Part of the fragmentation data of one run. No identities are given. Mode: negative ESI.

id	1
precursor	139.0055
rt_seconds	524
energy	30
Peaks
85.4506 / 49
96.9584 / 999
116.4217 / 45
119.8107 / 43
127.7538 / 50
139.0058 / 283

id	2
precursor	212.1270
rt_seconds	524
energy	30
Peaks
92.0490 / 339
134.0264 / 50
136.0422 / 272
140.9999 / 343
146.0959 / 522
148.1116 / 999
156.0112 / 253

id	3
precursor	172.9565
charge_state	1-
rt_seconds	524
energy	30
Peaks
76.9684 / 22
154.9458 / 999
154.9765 / 12
172.9565 / 205

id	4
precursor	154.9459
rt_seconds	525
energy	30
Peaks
72.9915 / 109
127.4809 / 17
154.9458 / 999

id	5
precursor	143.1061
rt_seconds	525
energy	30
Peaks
75.1033 / 239
88.9538 / 274
130.1492 / 216
143.1060 / 999

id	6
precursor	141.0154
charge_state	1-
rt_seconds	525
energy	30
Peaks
70.3247 / 830
75.7571 / 720
80.5830 / 814
84.0412 / 805
93.8041 / 767
111.3193 / 846
116.6147 / 999
119.9064 / 716
121.1280 / 764

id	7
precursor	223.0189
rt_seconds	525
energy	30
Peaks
99.0049 / 24
123.1455 / 12
141.0154 / 999
141.0514 / 17

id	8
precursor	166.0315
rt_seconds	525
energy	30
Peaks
76.7084 / 673
142.8197 / 760
164.0169 / 999

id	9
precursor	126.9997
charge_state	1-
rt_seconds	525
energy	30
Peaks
71.5413 / 999

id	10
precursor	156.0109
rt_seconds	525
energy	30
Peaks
78.9718 / 15
79.9793 / 14
92.0490 / 481
156.0110 / 999

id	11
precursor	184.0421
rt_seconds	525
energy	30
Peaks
76.9684 / 50
94.9789 / 24
150.0570 / 13
166.0317 / 91
182.0269 / 17
184.0421 / 999

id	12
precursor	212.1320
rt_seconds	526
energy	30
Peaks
92.0490 / 324
134.0267 / 68
136.0422 / 271
140.9999 / 375
146.0960 / 519
148.1116 / 999
156.0108 / 218

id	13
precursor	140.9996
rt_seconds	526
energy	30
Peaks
71.9237 / 795
72.0858 / 761
73.0465 / 856
73.9144 / 715
79.8861 / 698
82.9056 / 725
88.0988 / 826
95.0622 / 817
121.0986 / 977
124.0974 / 805
127.0508 / 862
130.9152 / 877
132.8399 / 754
133.0961 / 999

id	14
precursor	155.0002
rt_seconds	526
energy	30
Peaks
72.9915 / 999
76.0267 / 93

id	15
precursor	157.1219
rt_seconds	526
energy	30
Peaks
75.0071 / 214
89.0229 / 105
93.0526 / 125
98.9376 / 211
113.0956 / 39
113.9247 / 892
114.9319 / 29
157.1219 / 999

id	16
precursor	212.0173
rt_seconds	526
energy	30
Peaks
92.0490 / 305
134.0265 / 51
136.0420 / 215
140.9999 / 353
146.0960 / 480
148.1116 / 999
156.0110 / 170

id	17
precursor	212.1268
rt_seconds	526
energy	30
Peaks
92.0490 / 324
136.0419 / 223
140.9999 / 327
146.0959 / 538
148.1116 / 999
156.0109 / 240
212.1231 / 125

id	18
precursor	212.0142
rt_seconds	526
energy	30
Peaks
92.0490 / 327
134.0262 / 63
136.0422 / 249
140.9999 / 325
146.0961 / 445
148.1116 / 999
156.0110 / 244
212.0116 / 64

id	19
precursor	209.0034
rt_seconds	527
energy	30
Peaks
76.9065 / 40
76.9683 / 43
84.9892 / 51
112.1100 / 42
126.9996 / 999
141.0154 / 189
166.9822 / 44
203.1836 / 40

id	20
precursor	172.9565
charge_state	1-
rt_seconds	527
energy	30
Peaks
76.9684 / 21
154.9146 / 11
154.9458 / 999
172.9565 / 199

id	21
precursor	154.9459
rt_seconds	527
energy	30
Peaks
72.9914 / 121
73.0279 / 12
83.7301 / 12
139.6817 / 13
154.9458 / 999

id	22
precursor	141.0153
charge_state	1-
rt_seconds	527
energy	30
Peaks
71.8602 / 939
120.2466 / 959
126.4454 / 999

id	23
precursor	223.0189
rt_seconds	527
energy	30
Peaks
92.9277 / 11
99.0049 / 50
141.0154 / 999
141.0515 / 45

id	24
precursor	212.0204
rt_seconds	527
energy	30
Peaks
92.0489 / 297
134.0265 / 67
136.0422 / 244
140.9999 / 356
146.0960 / 544
148.1116 / 999
156.0110 / 253

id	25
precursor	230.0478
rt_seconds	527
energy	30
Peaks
70.1154 / 828
70.4552 / 796
82.8861 / 887
83.7011 / 855
203.1708 / 999

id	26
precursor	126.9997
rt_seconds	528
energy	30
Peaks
71.3805 / 886
74.0096 / 955
79.8067 / 999
83.0319 / 825
90.3777 / 885
116.1701 / 917
121.3963 / 977

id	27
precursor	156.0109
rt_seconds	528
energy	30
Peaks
78.9717 / 12
79.9796 / 47
92.0490 / 450
156.0110 / 999

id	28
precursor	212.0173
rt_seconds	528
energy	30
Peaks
92.0490 / 307
134.0267 / 62
136.0422 / 255
140.9998 / 320
146.0959 / 486
148.1117 / 999
156.0112 / 229

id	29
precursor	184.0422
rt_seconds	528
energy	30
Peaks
76.9684 / 58
78.9844 / 12
94.9790 / 45
166.0314 / 117
182.0263 / 21
184.0422 / 999

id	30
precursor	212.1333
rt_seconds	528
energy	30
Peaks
92.0490 / 324
134.0266 / 58
136.0422 / 221
140.9998 / 358
146.0960 / 471
148.1116 / 999
156.0108 / 222

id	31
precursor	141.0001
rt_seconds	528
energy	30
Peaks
101.7948 / 999
127.0266 / 893

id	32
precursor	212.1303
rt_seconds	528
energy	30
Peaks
92.0490 / 337
134.0265 / 46
136.0421 / 220
141.0000 / 353
146.0960 / 458
148.1116 / 999
156.0110 / 200

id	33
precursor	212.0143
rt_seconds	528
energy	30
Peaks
92.0490 / 274
134.0266 / 61
136.0422 / 208
141.0000 / 327
146.0961 / 504
148.1117 / 999
156.0109 / 234
212.0114 / 65

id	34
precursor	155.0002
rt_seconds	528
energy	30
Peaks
72.9915 / 999
94.9785 / 106
113.0592 / 116
135.1441 / 94

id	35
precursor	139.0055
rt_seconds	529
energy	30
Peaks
96.9585 / 999
121.2939 / 41
139.0053 / 294

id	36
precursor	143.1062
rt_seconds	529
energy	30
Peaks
74.9638 / 207
99.1783 / 221
141.4289 / 180
143.1063 / 999

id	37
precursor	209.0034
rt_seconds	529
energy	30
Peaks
76.9686 / 34
81.0064 / 34
83.9553 / 36
126.9997 / 999
141.0159 / 262
166.9813 / 36
172.9570 / 45
173.7954 / 42

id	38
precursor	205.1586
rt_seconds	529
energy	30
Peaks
162.8923 / 65
205.1585 / 999

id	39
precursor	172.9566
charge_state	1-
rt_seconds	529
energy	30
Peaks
76.9685 / 21
154.9157 / 12
154.9458 / 999
172.9565 / 194

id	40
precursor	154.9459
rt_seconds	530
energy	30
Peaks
72.9915 / 124
90.0831 / 12
122.0868 / 12
154.9459 / 999

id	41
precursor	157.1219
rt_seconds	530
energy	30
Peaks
75.0073 / 199
89.0230 / 82
93.0524 / 91
96.9749 / 24
98.9375 / 266
113.0957 / 53
113.9247 / 835
114.9329 / 29
154.9697 / 22
157.1219 / 999

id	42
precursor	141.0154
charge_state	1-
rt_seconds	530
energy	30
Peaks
85.4399 / 999
103.2689 / 920
110.0404 / 899

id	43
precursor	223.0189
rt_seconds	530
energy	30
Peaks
99.0049 / 63
109.0249 / 11
141.0153 / 999
141.0515 / 21
158.8627 / 11
198.2407 / 54

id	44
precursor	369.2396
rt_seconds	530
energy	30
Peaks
199.6489 / 999
232.9657 / 279
244.6500 / 246

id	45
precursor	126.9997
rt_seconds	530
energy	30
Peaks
81.8895 / 785
93.2689 / 999

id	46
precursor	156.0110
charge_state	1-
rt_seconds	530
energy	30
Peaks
78.9715 / 13
79.9795 / 38
88.0605 / 7
92.0490 / 430
156.0110 / 999

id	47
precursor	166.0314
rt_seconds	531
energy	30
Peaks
100.7416 / 999

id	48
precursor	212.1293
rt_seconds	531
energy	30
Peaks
92.0490 / 345
134.0265 / 52
136.0423 / 259
141.0000 / 328
146.0959 / 492
148.1116 / 999
156.0107 / 226
212.1333 / 64

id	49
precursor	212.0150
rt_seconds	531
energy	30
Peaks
92.0490 / 330
134.0265 / 52
136.0422 / 223
140.9998 / 364
146.0960 / 483
148.1117 / 999
156.0110 / 220

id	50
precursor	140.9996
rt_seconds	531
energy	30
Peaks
93.2034 / 924
113.5388 / 860
114.0830 / 999

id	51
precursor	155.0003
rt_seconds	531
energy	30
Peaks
72.9917 / 999
73.0278 / 177
106.1457 / 140
154.9987 / 158

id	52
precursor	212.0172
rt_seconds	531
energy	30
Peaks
92.0489 / 299
134.0267 / 65
136.0421 / 228
140.9999 / 318
146.0959 / 492
148.1116 / 999
156.0111 / 212

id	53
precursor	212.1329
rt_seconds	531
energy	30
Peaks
92.0490 / 283
136.0421 / 224
140.9999 / 312
146.0959 / 453
148.1116 / 999
156.0108 / 224
212.1358 / 70

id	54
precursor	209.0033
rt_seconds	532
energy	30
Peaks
76.9684 / 53
84.9891 / 54
99.0052 / 49
126.9997 / 999
141.0156 / 187
166.9819 / 46

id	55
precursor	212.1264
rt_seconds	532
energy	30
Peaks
92.0490 / 272
134.0267 / 46
136.0421 / 217
140.9999 / 295
146.0960 / 461
148.1116 / 999
156.0110 / 226

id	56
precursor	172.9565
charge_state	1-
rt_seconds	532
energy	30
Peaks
76.9685 / 19
154.9458 / 999
154.9772 / 12
172.9564 / 195

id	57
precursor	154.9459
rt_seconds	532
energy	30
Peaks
72.9916 / 127
83.0133 / 12
154.9458 / 999

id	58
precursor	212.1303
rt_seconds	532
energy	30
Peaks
92.0490 / 331
134.0266 / 71
136.0422 / 240
141.0000 / 355
146.0960 / 480
148.1117 / 999
156.0110 / 259

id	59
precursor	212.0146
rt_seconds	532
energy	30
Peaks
92.0490 / 306
134.0266 / 67
136.0422 / 220
140.9999 / 334
146.0960 / 454
148.1117 / 999
156.0109 / 212
212.0124 / 80

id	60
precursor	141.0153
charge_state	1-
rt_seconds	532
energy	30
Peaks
70.0034 / 903
71.9586 / 985
74.0900 / 897
109.8667 / 905
119.1006 / 999
121.0709 / 898
121.8453 / 913
127.9840 / 890
130.0266 / 825
135.0071 / 858

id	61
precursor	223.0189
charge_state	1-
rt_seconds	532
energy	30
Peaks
99.0047 / 43
116.9710 / 14
139.8620 / 12
141.0154 / 999
141.0505 / 16
158.8199 / 11
194.9794 / 11

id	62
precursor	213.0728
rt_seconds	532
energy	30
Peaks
92.0489 / 164
93.0523 / 204
136.0424 / 133
137.0456 / 106
141.0001 / 156
142.0033 / 197
147.0995 / 482
148.1117 / 84
149.1152 / 999
156.0104 / 90
157.0149 / 125

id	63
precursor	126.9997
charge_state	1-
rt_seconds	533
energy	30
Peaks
78.5054 / 999

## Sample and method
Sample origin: Homo sapiens
Acquired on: Thermo Q Exactive Plus Orbitrap
Time: time point 3
Method: CSH, negative mode
Material: jejunum lumen supernatant
This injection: factor: Time point 3
Dataset: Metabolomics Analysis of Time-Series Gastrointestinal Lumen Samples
